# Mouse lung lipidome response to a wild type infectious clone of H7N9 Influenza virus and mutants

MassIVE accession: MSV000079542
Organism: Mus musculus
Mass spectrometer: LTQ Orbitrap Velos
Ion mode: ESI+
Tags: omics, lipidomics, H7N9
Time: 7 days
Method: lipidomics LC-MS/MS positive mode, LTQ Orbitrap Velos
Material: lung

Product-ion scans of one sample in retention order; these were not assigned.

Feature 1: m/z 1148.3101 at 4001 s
237.0466|100.0, 238.0368|43.1, 239.0171|43.8, 311.1502|30.5, 312.0497|20.0, 313.1946|25.3, 341.0914|11.9, 355.1124|23.3, 357.0847|34.4, 371.0593|23.9, 375.0674|11.2, 387.2062|11.3, 430.1750|13.6, 431.1718|27.3, 446.1652|11.3, 447.1925|11.3, 505.2337|12.1, 609.3901|14.4, 610.2824|11.0, 757.2434|10.8, 833.2582|10.8, 1116.3380|15.5

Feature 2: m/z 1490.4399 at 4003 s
505.2559|34.0, 732.6034|29.2, 747.7963|64.0, 837.7850|47.0, 846.2880|78.5, 862.6285|58.9, 873.6987|50.8, 875.6317|58.0, 885.5460|23.1, 887.4911|26.0, 889.0427|100.0, 899.7115|72.3, 1008.0868|40.2, 1040.3021|39.3, 1077.0118|59.9, 1126.2885|46.2, 1233.9536|44.4, 1246.3475|31.1, 1389.7343|31.8, 1402.5012|35.0, 1432.2562|36.7, 1472.6224|48.9

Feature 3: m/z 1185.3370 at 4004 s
575.6923|16.2, 581.3834|11.4, 590.6300|13.6, 745.6210|12.4, 837.7537|44.1, 872.5615|17.6, 895.0532|24.2, 898.7620|11.2, 913.1034|20.4, 929.8029|12.1, 934.7052|11.9, 967.8059|14.5, 983.4663|33.0, 998.3324|19.5, 1096.7848|14.6, 1105.2339|29.4, 1129.0654|13.6, 1138.2589|12.3, 1146.6053|18.4, 1151.6495|27.9, 1168.4449|100.0, 1169.2430|16.1

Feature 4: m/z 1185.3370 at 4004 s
315.1891|12.7, 489.4638|11.9, 517.4396|18.8, 598.6384|10.7, 662.6564|11.6, 786.1001|12.1, 837.6387|27.4, 935.9460|14.9, 978.5472|13.5, 1024.4680|16.9, 1035.8867|12.7, 1066.9517|28.6, 1082.8235|14.8, 1091.0375|15.0, 1112.2917|12.0, 1123.1985|13.7, 1125.1577|36.0, 1128.3555|10.8, 1154.6818|24.4, 1158.2130|11.5, 1167.1431|38.7, 1168.1907|100.0

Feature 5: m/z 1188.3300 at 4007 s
503.3364|16.0, 560.4548|16.4, 769.5148|14.3, 839.7378|13.4, 904.0226|19.1, 930.6929|13.7, 932.7690|14.3, 934.6364|12.9, 935.7838|15.1, 940.2664|17.1, 1061.1331|14.3, 1100.8304|13.4, 1107.8779|15.1, 1111.2524|31.1, 1125.3008|22.0, 1127.8862|18.8, 1129.0198|25.6, 1130.0542|13.4, 1139.3544|100.0, 1152.6190|19.3, 1169.9489|68.1, 1171.0532|41.5

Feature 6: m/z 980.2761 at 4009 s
147.0657|6.8, 149.0449|83.6, 167.0553|16.0, 207.0320|4.3, 209.0116|4.5, 221.0843|85.8, 225.0429|63.6, 239.0948|39.4, 281.0515|74.8, 285.0097|35.2, 299.0618|100.0, 326.9649|4.1, 341.0182|60.3, 344.9765|23.2, 355.0700|88.4, 359.0287|98.8, 400.9847|14.2, 415.0369|40.0, 418.9957|6.4, 429.0891|29.0, 460.9540|3.8, 475.0043|7.8

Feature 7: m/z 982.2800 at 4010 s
149.0448|100.0, 167.0551|21.1, 221.0842|81.2, 222.0849|23.8, 223.0809|18.9, 225.0430|66.9, 239.0946|35.6, 281.0511|82.7, 285.0091|37.7, 299.0615|91.5, 300.0623|24.9, 301.0573|19.2, 341.0177|51.8, 342.0175|19.3, 355.0696|73.0, 356.0698|32.0, 357.0673|25.6, 359.0288|78.8, 360.0285|34.4, 361.0262|33.7, 415.0372|25.5, 417.0328|19.3

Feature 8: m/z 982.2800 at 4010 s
221.0768|9.2, 248.9310|8.9, 265.0602|7.3, 266.9398|14.9, 281.0293|100.0, 282.0295|32.0, 283.0442|42.0, 324.9705|8.4, 340.9882|43.7, 341.9949|19.8, 342.9954|20.6, 355.0635|56.6, 356.0392|26.8, 357.0570|33.3, 415.0880|7.8, 429.0859|98.0, 430.0712|67.9, 431.0886|80.9, 503.1069|70.0, 504.1044|55.1, 505.0996|85.4, 965.1377|30.7

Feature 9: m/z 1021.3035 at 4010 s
613.7156|28.8, 632.4460|21.9, 652.2889|30.2, 683.5516|28.8, 709.8903|36.8, 718.7927|29.5, 732.0640|35.9, 788.0747|24.9, 819.7800|41.4, 838.8440|54.9, 839.7858|63.3, 851.9905|32.2, 879.9100|52.4, 881.6506|39.6, 912.0533|28.8, 940.0238|32.0, 957.9131|67.8, 960.9739|22.5, 962.9340|30.6, 963.6615|25.7, 1003.1987|100.0, 1004.0748|99.0

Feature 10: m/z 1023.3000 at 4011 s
280.1112|5.4, 346.3344|9.0, 389.1392|8.0, 597.5960|28.2, 640.4707|14.8, 679.6246|29.4, 681.2928|6.0, 683.7579|16.0, 851.8986|31.9, 883.0260|17.3, 912.0690|8.6, 936.0671|16.3, 947.7184|11.0, 968.1016|21.9, 995.9623|3.2, 1005.0906|49.5, 1006.0272|100.0

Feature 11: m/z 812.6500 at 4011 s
183.9837|14.3, 185.0050|2.0, 197.0182|3.4, 207.9841|3.5, 341.2975|2.3, 390.2263|2.2, 605.5452|3.1, 627.5585|100.0, 628.5393|2.5, 629.6642|2.4, 671.6805|4.5, 725.5209|2.8, 752.6527|5.1, 753.5790|24.1, 754.6892|2.1, 777.8116|2.7, 793.7113|2.4, 794.7567|8.5, 795.6641|20.0

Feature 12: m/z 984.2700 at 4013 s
149.0448|100.0, 151.0419|22.2, 221.0842|60.3, 222.0843|23.9, 225.0427|47.2, 227.0394|27.2, 239.0943|29.2, 281.0506|43.2, 282.0515|22.9, 283.0485|38.4, 285.0100|22.8, 299.0612|56.0, 300.0616|39.0, 301.0590|36.3, 341.0187|26.3, 343.0151|27.5, 355.0685|43.9, 356.0681|25.3, 357.0690|47.9, 359.0286|48.6, 360.0287|39.8, 361.0262|57.6

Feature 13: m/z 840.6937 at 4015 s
184.0136|2.5, 197.0306|29.0, 237.0812|4.7, 245.1449|2.0, 543.6091|2.9, 545.5037|3.4, 599.5712|4.7, 601.5551|4.9, 655.6238|39.5, 656.6132|4.5, 699.7097|2.2, 713.6481|2.6, 763.6266|4.6, 777.6810|4.5, 779.7097|8.8, 780.7169|100.0, 781.6846|48.2, 782.6934|3.0, 793.6204|4.0, 795.6943|33.1, 822.8556|2.1, 823.7371|10.7

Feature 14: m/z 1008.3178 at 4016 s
281.0636|47.5, 341.1172|11.6, 355.1605|40.0, 429.1188|80.0, 503.2234|100.0, 651.3536|10.3, 827.0786|11.6, 837.8909|19.6, 862.5535|12.6, 893.9324|15.2, 915.5746|11.2, 919.9674|10.2, 923.6123|24.3, 947.3715|10.2, 948.7396|21.2, 949.9612|11.4, 952.0072|11.3, 962.2910|20.9, 963.3882|53.1, 990.0052|77.7, 990.9187|74.7, 991.9636|9.9

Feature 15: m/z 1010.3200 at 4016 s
281.2089|33.7, 282.1280|12.7, 340.9774|25.9, 355.0681|21.8, 357.1065|18.1, 429.1165|36.0, 430.0389|11.6, 431.1181|11.7, 432.4459|11.5, 502.4997|12.9, 505.1268|44.5, 662.0097|11.1, 727.1244|14.3, 805.8555|11.6, 855.8927|12.8, 864.8839|24.9, 918.1117|13.2, 926.6417|13.7, 946.4999|14.3, 950.9989|10.9, 991.9677|100.0, 993.0283|45.8

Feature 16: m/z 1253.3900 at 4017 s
149.0450|6.4, 191.2471|5.1, 221.0859|8.8, 237.0792|100.0, 238.0800|51.1, 239.0759|42.6, 240.0837|7.5, 268.2996|6.1, 352.2474|6.3, 431.9701|5.5, 689.2405|5.8, 712.8893|5.3, 993.6843|6.9, 1237.4670|6.3, 1243.8657|8.9

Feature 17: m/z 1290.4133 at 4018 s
268.0637|17.4, 475.3861|15.2, 658.5277|23.4, 684.5255|15.5, 715.4696|20.9, 734.7197|15.2, 837.9628|17.3, 838.7644|24.6, 846.7628|29.5, 952.8507|20.2, 985.0303|17.1, 1011.8723|36.9, 1066.7616|16.3, 1075.0984|13.9, 1118.0645|14.8, 1125.1846|24.3, 1131.2870|20.2, 1150.2426|18.2, 1217.2988|19.3, 1230.5413|19.1, 1273.4183|100.0, 1274.2871|33.4

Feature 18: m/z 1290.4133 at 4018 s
477.4361|23.3, 837.8240|57.5, 838.8363|28.7, 867.8956|42.5, 886.8755|36.1, 905.7296|39.5, 928.1421|22.0, 936.0173|34.1, 982.1533|31.8, 1078.1294|27.3, 1149.3481|25.1, 1175.0840|22.6, 1188.3187|22.3, 1198.3646|46.7, 1214.1031|39.4, 1225.8969|39.9, 1229.5682|24.3, 1230.5126|88.1, 1231.5797|29.8, 1235.3523|21.8, 1244.2295|37.4, 1272.3906|100.0

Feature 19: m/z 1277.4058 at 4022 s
343.1206|5.4, 371.1111|5.3, 387.0196|5.8, 676.6116|16.9, 703.7610|12.8, 739.2878|12.5, 909.7853|8.8, 914.2942|13.3, 979.4161|8.7, 1115.6417|13.1, 1148.1204|7.7, 1162.1329|11.8, 1200.4583|24.7, 1201.4780|100.0, 1219.4924|15.0, 1242.3893|19.2, 1243.1780|14.9, 1244.5919|13.2, 1246.0879|9.7, 1250.3365|4.6, 1261.1650|4.1

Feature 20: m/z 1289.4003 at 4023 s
521.8618|46.4, 623.9625|23.1, 654.2361|20.0, 808.7437|32.1, 810.8684|18.6, 859.5016|17.9, 878.9811|20.9, 897.6649|16.6, 965.3214|27.9, 965.9702|48.2, 1026.7268|34.9, 1032.8207|19.7, 1035.9248|32.6, 1047.0800|30.2, 1049.3876|18.0, 1186.9185|30.4, 1224.6895|36.7, 1229.1804|46.5, 1230.3828|20.7, 1244.2582|30.1, 1257.4150|23.2, 1271.1333|100.0

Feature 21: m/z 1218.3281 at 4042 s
281.1026|68.8, 311.1859|100.0, 341.0957|31.4, 355.1779|70.2, 385.1146|59.7, 386.1763|46.2, 429.1936|66.9, 430.2153|30.2, 445.1335|64.6, 459.2817|36.8, 503.1886|35.0, 504.1993|41.5, 533.3305|58.6, 534.3373|31.6, 607.2125|41.6, 608.2286|33.2, 681.5702|51.5, 682.3135|40.3, 756.3593|67.0, 830.3989|54.3, 903.3397|39.3, 904.2897|73.9

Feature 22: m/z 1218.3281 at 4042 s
267.0487|17.5, 281.1193|38.5, 311.1414|76.5, 325.0668|14.1, 341.0771|47.1, 355.1433|100.0, 371.1349|41.2, 385.1887|32.8, 429.1528|98.4, 445.2221|45.7, 459.2611|54.4, 503.2101|43.6, 519.1326|17.7, 533.2140|24.8, 607.3029|31.0, 681.4125|31.0, 755.4260|29.3, 829.3114|55.0, 903.2736|55.4, 1185.3228|23.0, 1186.4114|25.9, 1200.3457|20.0

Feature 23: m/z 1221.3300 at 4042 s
311.1069|87.2, 312.1537|100.0, 313.0016|42.0, 355.0900|87.5, 356.1756|89.3, 357.0975|89.3, 371.1336|44.4, 372.1700|68.3, 385.1796|43.1, 387.1080|53.5, 429.0188|75.7, 430.1353|49.0, 445.2610|43.7, 446.1613|49.0, 504.3113|39.8, 520.7474|43.2, 534.1434|39.7, 608.5475|54.4, 830.3856|41.9, 832.2440|66.2, 904.9010|40.3, 1188.4835|77.6

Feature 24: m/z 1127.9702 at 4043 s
267.1451|8.2, 355.0450|12.6, 429.1997|42.6, 503.2033|9.5, 506.5058|9.4, 679.6983|9.2, 837.9008|14.5, 840.0270|13.6, 843.7007|8.9, 854.8821|8.7, 871.8629|10.2, 1016.2124|8.6, 1065.0814|9.9, 1068.0979|32.5, 1069.4330|16.9, 1070.1934|12.1, 1092.1327|18.6, 1093.2863|14.0, 1094.1615|10.8, 1096.2852|10.8, 1110.1008|100.0, 1111.1198|12.3

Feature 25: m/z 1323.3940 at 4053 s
120.1417|6.5, 166.0557|5.5, 223.0649|10.7, 237.0795|100.0, 238.0784|16.0, 238.9866|5.0, 239.0751|8.9, 373.0534|5.5, 418.4931|5.6, 571.0667|6.3, 738.5313|5.7, 916.4227|5.5, 1056.9012|7.7, 1095.7290|5.3, 1108.2396|5.3, 1182.3842|6.9, 1223.5868|6.1, 1298.7057|10.1

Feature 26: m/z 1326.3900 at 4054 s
104.8525|5.7, 163.0607|8.7, 213.0610|7.1, 223.0623|7.9, 237.0791|100.0, 238.0796|33.2, 239.0766|27.1, 281.0468|6.4, 284.0025|5.8, 350.1429|5.2, 418.8084|5.6, 420.0677|6.2, 692.2158|6.8, 694.0909|6.3, 812.0952|6.3, 849.3604|5.9, 1057.4271|5.5, 1155.7043|6.9, 1244.0751|9.0, 1256.1350|8.0, 1297.1866|6.1, 1298.7051|9.6

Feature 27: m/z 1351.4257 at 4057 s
355.1265|2.8, 429.3434|5.5, 431.0658|3.3, 697.2950|2.4, 741.4801|4.4, 769.5814|7.4, 816.1045|2.6, 838.9514|7.0, 905.3638|4.6, 943.9033|4.3, 979.8026|4.7, 1169.3640|4.5, 1229.0442|5.1, 1267.2681|2.5, 1271.6543|3.3, 1273.4358|9.9, 1274.6572|18.5, 1275.4512|100.0, 1292.0156|3.5, 1334.2963|11.6

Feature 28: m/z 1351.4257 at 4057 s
431.4686|6.8, 578.3745|8.1, 596.6632|16.7, 776.5344|18.5, 806.6537|10.8, 852.2217|14.1, 865.6345|6.8, 883.7931|4.6, 1039.7371|3.7, 1051.3035|24.0, 1094.6573|19.8, 1110.5905|16.2, 1186.9111|17.3, 1216.2377|6.6, 1238.1035|7.1, 1263.3124|25.4, 1274.3597|100.0, 1286.9272|10.4, 1292.9662|9.8, 1320.6823|11.7, 1333.1464|27.4

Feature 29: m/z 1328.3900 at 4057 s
1057.2739|2.7, 1277.5139|2.2, 1279.2502|100.0, 1328.3745|24.0

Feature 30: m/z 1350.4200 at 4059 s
311.0907|2.6, 397.2004|3.0, 793.5547|3.9, 839.9091|5.6, 903.1105|5.1, 924.0006|8.4, 977.4697|6.6, 981.9573|10.7, 1094.6532|6.0, 1106.3275|2.6, 1247.9554|4.3, 1250.7589|7.8, 1258.3744|4.2, 1264.0787|3.9, 1273.3105|100.0, 1290.3690|10.4, 1292.3353|3.7, 1301.1652|2.6, 1304.5612|5.8, 1323.0707|13.2, 1332.3583|17.1, 1333.1943|15.8
